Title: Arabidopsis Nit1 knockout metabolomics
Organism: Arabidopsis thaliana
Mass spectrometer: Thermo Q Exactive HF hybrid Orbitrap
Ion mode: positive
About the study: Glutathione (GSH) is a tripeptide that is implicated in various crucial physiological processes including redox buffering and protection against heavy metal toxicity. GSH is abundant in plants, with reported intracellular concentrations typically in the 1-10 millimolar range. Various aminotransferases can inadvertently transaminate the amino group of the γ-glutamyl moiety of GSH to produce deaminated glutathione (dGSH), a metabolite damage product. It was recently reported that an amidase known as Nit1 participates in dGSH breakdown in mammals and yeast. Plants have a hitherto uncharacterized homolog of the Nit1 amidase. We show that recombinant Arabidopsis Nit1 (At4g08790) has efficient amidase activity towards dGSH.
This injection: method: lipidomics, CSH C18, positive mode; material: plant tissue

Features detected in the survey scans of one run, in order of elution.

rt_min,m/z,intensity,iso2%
8.26,338.342,3.5e5,-
8.28,694.636,3.1e5,-
8.28,876.709,3.2e5,-
8.29,401.290,1.6e6,-
8.29,615.536,1.0e6,-
8.29,883.037,7.5e5,-
8.29,878.662,7.1e5,-
8.29,532.440,4.3e5,-
8.29,492.405,4.3e5,-
8.29,682.623,4.3e5,-
8.29,853.633,4.1e5,-
8.29,214.145,3.0e5,-
8.29,208.172,2.9e5,-
8.30,553.441,3.3e6,10
8.30,425.378,2.3e6,-
8.30,698.645,1.8e6,19
8.30,663.609,1.6e6,14
8.30,407.368,1.4e6,-
8.30,209.081,1.4e6,-
8.30,177.164,1.2e6,-
8.30,391.336,1.2e6,-
8.30,203.180,9.3e5,-
8.30,134.358,9.2e5,-
8.30,413.321,7.7e5,-
8.30,768.724,7.6e5,-
8.30,134.107,6.7e5,-
8.30,444.375,6.4e5,-
8.30,812.581,5.9e5,-
8.30,134.362,5.7e5,-
8.30,445.383,5.7e5,-
8.30,457.383,5.1e5,-
8.30,325.290,4.8e5,-
8.30,134.110,4.3e5,-
8.30,335.274,3.9e5,-
8.30,871.574,3.3e5,-
8.30,663.454,3.3e5,-
8.30,764.532,3.2e5,-
8.30,134.610,3.2e5,-
8.30,229.195,3.1e5,-
8.30,551.426,2.7e5,-
8.31,268.219,1.2e6,-
8.31,231.211,6.0e5,-
8.31,699.597,4.6e5,-
8.31,595.490,4.6e5,-
8.31,724.661,3.9e5,-
8.31,882.735,3.1e5,-
8.32,230.141,3.2e5,-
8.32,214.109,2.8e5,-
8.33,766.651,7.0e5,-
8.33,268.721,6.0e5,-
8.33,858.721,2.5e6,22
8.33,698.662,2.2e6,16
8.33,749.624,1.3e6,17
8.33,863.675,1.2e6,-
8.33,179.164,6.7e5,-
8.33,723.633,5.4e5,-
8.33,179.170,4.3e5,-
8.33,179.415,3.4e5,-
8.33,477.446,3.1e5,-
8.34,341.321,4.0e5,-
8.34,191.180,3.3e5,-
8.34,217.195,3.0e5,-
8.34,327.305,2.9e5,-
8.34,259.242,2.7e5,-
8.35,214.101,1.3e6,-
8.36,676.604,1.4e6,6
8.36,850.619,7.5e5,24
8.36,737.601,5.5e5,-
8.36,771.606,3.3e5,-
8.36,214.070,3.1e5,-
8.37,135.084,2.9e5,-
8.38,214.106,6.0e5,-
8.39,699.592,8.3e5,-
8.39,868.037,5.4e5,-
8.39,867.535,3.1e5,-
8.39,813.660,2.7e5,-
8.40,214.102,1.4e6,-
8.40,214.071,4.1e5,-
8.41,698.588,1.8e6,-
8.41,1050.357,3.7e5,93
8.41,889.690,3.5e5,-
8.41,214.031,2.8e5,-
8.41,409.383,1.8e6,-
8.41,1032.292,1.3e6,45
8.41,1031.290,1.2e6,-
8.41,1007.290,1.2e6,80
8.41,981.326,1.0e6,-
8.41,245.065,1.0e6,-
8.41,245.315,9.4e5,-
8.41,245.565,9.0e5,-
8.41,981.372,6.7e5,-
8.41,245.074,6.3e5,-
8.41,245.573,5.5e5,-
8.41,245.324,5.4e5,-
8.41,812.656,5.2e5,-
8.41,965.255,4.4e5,60
8.41,703.544,3.8e5,-
8.41,245.823,3.3e5,-
8.41,338.233,3.3e5,-
8.41,745.573,2.8e5,-
8.43,142.004,3.6e5,-
8.43,164.136,2.7e5,-
8.44,214.109,3.5e5,-
8.44,214.148,3.8e5,-
8.45,714.656,6.7e5,-
8.45,276.199,3.9e5,-
8.45,325.221,2.9e5,-
8.46,941.653,3.3e6,24
8.46,864.706,1.8e6,19
8.46,869.664,1.5e6,17
8.46,658.614,3.0e5,-
8.46,757.495,2.8e5,-
8.47,214.071,4.0e5,-
8.49,696.688,6.0e5,-
8.49,718.670,4.4e5,-
8.52,198.177,3.1e5,-
8.52,882.735,6.1e5,25
8.52,960.804,3.5e5,-
8.53,840.688,9.6e5,-
8.53,197.081,7.7e5,-
8.53,917.735,4.3e5,-
8.54,911.654,1.1e6,24
8.54,766.651,1.0e6,-
8.54,839.668,7.2e5,-
8.54,918.755,5.1e5,-
8.54,833.586,5.0e5,-
8.54,279.145,4.3e5,-
8.54,130.161,4.2e5,-
8.55,213.232,2.8e5,-
8.56,240.269,6.6e5,-
8.57,194.121,2.9e5,-
8.58,597.489,8.4e5,-
8.58,599.504,7.6e5,-
8.58,436.343,3.4e5,-
8.59,214.031,2.7e5,-
8.60,710.646,5.8e5,-
8.61,279.174,3.5e5,-
8.62,214.102,1.4e6,-
8.62,279.177,4.0e5,-
8.63,214.106,5.6e5,-
8.65,941.653,5.6e5,27
8.65,135.084,3.0e5,-
8.65,851.674,3.8e5,-
8.65,1015.809,3.0e5,-
8.66,716.672,5.1e5,-
8.67,675.591,1.9e6,12
8.68,670.636,9.4e5,13
8.68,635.598,4.8e5,-
8.68,214.071,3.9e5,-
8.69,350.255,8.3e5,-
8.69,1040.283,3.6e5,91
8.69,338.233,3.3e5,-
8.69,198.177,3.0e5,-
8.70,1016.847,3.3e5,-
8.72,773.621,2.7e6,15
8.72,751.639,1.4e6,20
8.72,772.614,8.6e5,-
8.72,789.595,7.6e5,17
8.73,920.312,5.4e5,-
8.73,921.313,5.2e5,41
8.73,750.631,4.5e5,-
8.73,371.241,3.0e5,-
8.74,214.110,3.2e5,-
8.74,955.667,2.8e5,-
8.76,758.002,4.3e5,-
8.77,198.177,2.9e5,-
8.77,409.383,2.9e5,-
8.78,654.656,8.2e5,-
8.78,659.611,5.2e5,-
8.78,704.635,3.1e5,-
8.79,214.071,3.3e5,-
8.79,722.703,2.8e5,-
8.79,890.050,2.9e5,-
8.80,1021.799,3.3e5,-
8.80,744.686,3.0e5,-
8.80,536.438,3.0e5,-
8.82,543.493,3.2e5,-
8.83,865.690,1.3e6,-
8.83,860.734,7.0e5,-
8.83,397.383,3.6e5,-
8.83,782.647,3.3e5,-
8.85,1055.404,4.6e5,-
8.85,1125.378,3.6e5,74
8.86,263.820,7.9e5,-
8.86,264.069,7.4e5,-
8.86,263.570,7.3e5,-
8.86,214.074,6.7e5,-
8.86,1055.431,5.7e5,-
8.86,263.829,4.8e5,-
8.86,1055.167,4.5e5,-
8.86,264.078,4.1e5,-
8.86,1039.276,3.4e5,91
8.86,1124.376,2.9e5,-
8.86,214.149,2.8e5,-
8.87,1105.310,7.0e5,105
8.87,263.579,4.0e5,-
8.87,579.293,3.2e5,-
8.87,871.679,1.6e6,20
8.87,1081.310,8.7e5,107
8.88,866.727,2.3e6,17
8.89,186.055,2.8e5,-
8.92,599.504,3.2e5,-
8.92,882.735,2.7e5,-
8.93,532.440,3.1e5,-
8.93,214.031,3.1e5,-
8.93,223.432,2.7e5,-
8.94,913.669,1.7e6,23
8.94,920.769,1.3e6,19
8.94,919.751,9.4e5,-
8.94,962.818,9.2e5,10
8.94,764.635,6.0e5,-
8.94,223.181,4.4e5,-
8.94,543.493,3.5e5,-
8.94,955.656,3.1e5,47
8.94,900.532,3.0e5,-
8.96,704.635,4.7e5,-
8.96,121.029,2.9e5,-
8.97,163.133,1.9e6,-
8.97,214.034,3.6e5,-
8.97,213.230,3.1e5,-
9.00,214.106,5.9e5,-
9.00,214.099,1.7e6,-
9.01,447.348,2.8e5,-
9.02,746.504,7.6e5,-
9.02,323.197,4.9e5,-
9.02,130.161,3.7e5,-
9.03,409.383,3.5e6,6
9.03,1016.845,9.1e5,24
9.03,1021.800,7.9e5,28
9.03,763.575,3.8e5,40
9.03,773.604,3.6e5,-
9.03,135.084,2.8e5,-
9.04,746.002,5.7e5,-
9.04,170.097,2.8e5,-
9.05,214.955,3.1e5,-
9.05,213.232,3.1e5,-
9.06,665.624,3.6e5,-
9.07,686.646,4.5e5,-
9.07,214.031,3.1e5,-
9.08,210.315,2.7e5,-
9.09,135.084,3.1e5,-
9.09,214.102,1.6e6,-
9.10,317.115,7.5e5,-
9.11,214.148,3.7e5,-
9.12,214.067,2.7e5,-
9.13,279.145,3.4e5,-
9.15,789.690,1.4e6,15
9.15,749.697,6.7e5,-
9.15,1043.842,3.8e5,-
9.15,766.724,3.3e5,-
9.15,805.663,3.3e5,-
9.17,994.332,7.7e5,80
9.18,414.270,9.6e5,-
9.18,268.300,4.5e5,-
9.22,409.384,3.0e5,-
9.22,703.622,6.3e5,-
9.22,579.293,5.1e5,-
9.22,698.667,3.4e5,-
9.22,842.725,2.8e5,-
9.23,214.074,5.7e5,-
9.23,214.031,3.7e5,-
9.24,214.109,3.6e5,-
9.25,1155.327,8.8e5,-
9.25,1179.327,7.8e5,108
9.25,288.922,2.7e5,-
9.26,125.588,3.0e6,-
9.26,125.477,3.0e6,-
9.26,125.591,1.2e6,-
9.26,1156.329,1.1e6,77
9.26,282.324,8.8e5,-
9.26,282.074,8.3e5,-
9.26,1130.169,5.5e5,-
9.26,282.084,4.9e5,-
9.26,1113.293,3.9e5,-
9.27,125.366,2.8e6,-
9.27,125.699,1.9e6,-
9.27,125.480,1.2e6,-
9.27,125.810,1.1e6,-
9.27,125.369,1.0e6,-
9.27,282.574,9.2e5,-
9.27,1129.435,6.4e5,-
9.27,282.824,6.2e5,-
9.27,282.584,5.3e5,-
9.27,1114.292,5.2e5,-
9.27,282.334,5.1e5,-
9.27,1199.396,3.7e5,-
9.27,282.833,3.5e5,-
9.27,1198.395,3.1e5,-
9.28,667.546,3.5e5,-
9.28,214.954,3.0e5,-
9.29,794.680,4.3e5,-
9.29,353.248,2.7e5,-
9.29,131.162,2.4e6,-
9.29,191.659,2.2e6,-
9.29,787.581,2.0e6,22
9.29,191.665,1.5e6,-
9.29,191.910,1.2e6,-
9.29,767.571,8.7e5,-
9.29,191.916,8.3e5,-
9.29,151.076,8.1e5,-
9.29,829.566,6.7e5,39
9.29,247.167,6.3e5,-
9.29,793.662,4.8e5,-
9.29,599.483,4.2e5,-
9.31,463.357,3.5e5,-
9.31,531.421,3.2e5,-
9.32,532.441,3.8e5,-
9.32,395.295,2.8e5,-
9.32,873.695,2.3e6,18
9.32,964.835,9.5e5,26
9.32,915.685,6.0e5,-
9.32,706.651,4.1e5,-
9.32,492.405,3.9e5,-
9.32,180.160,3.2e5,-
9.32,978.848,2.9e5,-
9.32,226.217,2.8e5,-
9.32,1008.840,2.7e5,-
9.33,543.493,5.8e5,-
9.33,409.383,3.5e5,-
9.33,922.781,2.7e5,-
9.34,214.071,3.3e5,-
9.34,186.055,3.0e5,-
9.36,880.719,2.2e6,17
9.36,885.674,8.9e5,-
9.36,863.692,3.9e5,-
9.36,663.455,2.7e5,-
9.36,839.727,2.7e5,-
9.38,163.133,1.9e6,-
9.39,130.161,4.1e5,-
9.39,214.149,3.6e5,-
9.41,920.772,4.4e5,-
9.41,925.726,3.6e5,-
9.44,214.032,4.3e5,-
9.46,150.027,2.9e6,-
9.47,214.109,4.0e5,-
9.48,163.133,1.7e6,-
9.48,214.144,2.7e5,-
9.51,214.035,2.9e5,-
9.52,302.145,3.3e6,-
9.52,414.270,1.4e6,-
9.52,579.294,5.5e5,-
9.52,279.174,4.5e5,-
9.52,889.548,4.2e5,-
9.52,371.241,3.9e5,-
9.52,691.419,3.7e5,-
9.52,258.150,3.5e5,-
9.52,999.817,2.8e5,-
9.55,131.163,2.4e6,-
9.56,214.956,3.0e5,-
9.56,213.229,2.9e5,-
9.57,1068.351,7.8e5,86
9.57,410.778,3.0e5,-
9.58,135.084,2.9e5,-
9.58,981.807,2.8e5,-
9.59,1016.845,2.3e6,29
9.59,1021.800,1.9e6,31
9.59,369.352,3.7e5,-
9.60,772.697,6.7e5,-
9.60,749.623,3.5e5,-
9.61,279.174,3.1e5,-
9.61,477.446,3.4e5,-
9.61,777.652,2.9e5,-
9.64,133.590,5.3e5,-
9.64,353.305,4.8e5,-
9.64,1041.825,4.4e5,49
9.64,383.331,4.4e5,-
9.64,133.701,4.1e5,-
9.64,743.632,3.9e5,-
9.64,1036.870,3.8e5,-
9.64,744.635,3.3e5,-
9.64,133.812,3.2e5,-
9.64,198.177,3.1e5,-
9.64,745.592,3.0e5,-
9.64,844.740,3.0e5,-
9.64,896.674,2.9e5,-
9.64,721.650,2.8e5,-
9.64,149.016,2.7e5,-
9.67,214.145,3.4e5,-
9.68,1037.873,2.8e5,-
9.70,994.860,6.1e5,31
9.70,891.685,5.8e5,-
9.71,214.034,3.6e5,-
9.72,409.384,7.1e5,-
9.72,279.141,5.3e5,-
9.72,917.701,4.6e5,-
9.72,214.070,4.4e5,-
9.72,704.636,4.2e5,-
9.72,999.815,5.9e5,-
9.72,214.149,3.0e5,-
9.74,1000.819,4.0e5,-
9.74,709.591,3.3e5,-
9.74,924.793,3.0e5,-
9.75,214.102,1.1e6,-
9.75,927.743,4.6e5,-
9.76,163.133,1.7e6,-
9.76,922.787,7.7e5,-
9.76,130.161,4.5e5,-
9.76,149.016,3.1e5,-
9.78,214.071,4.4e5,-
9.79,691.419,2.8e5,-
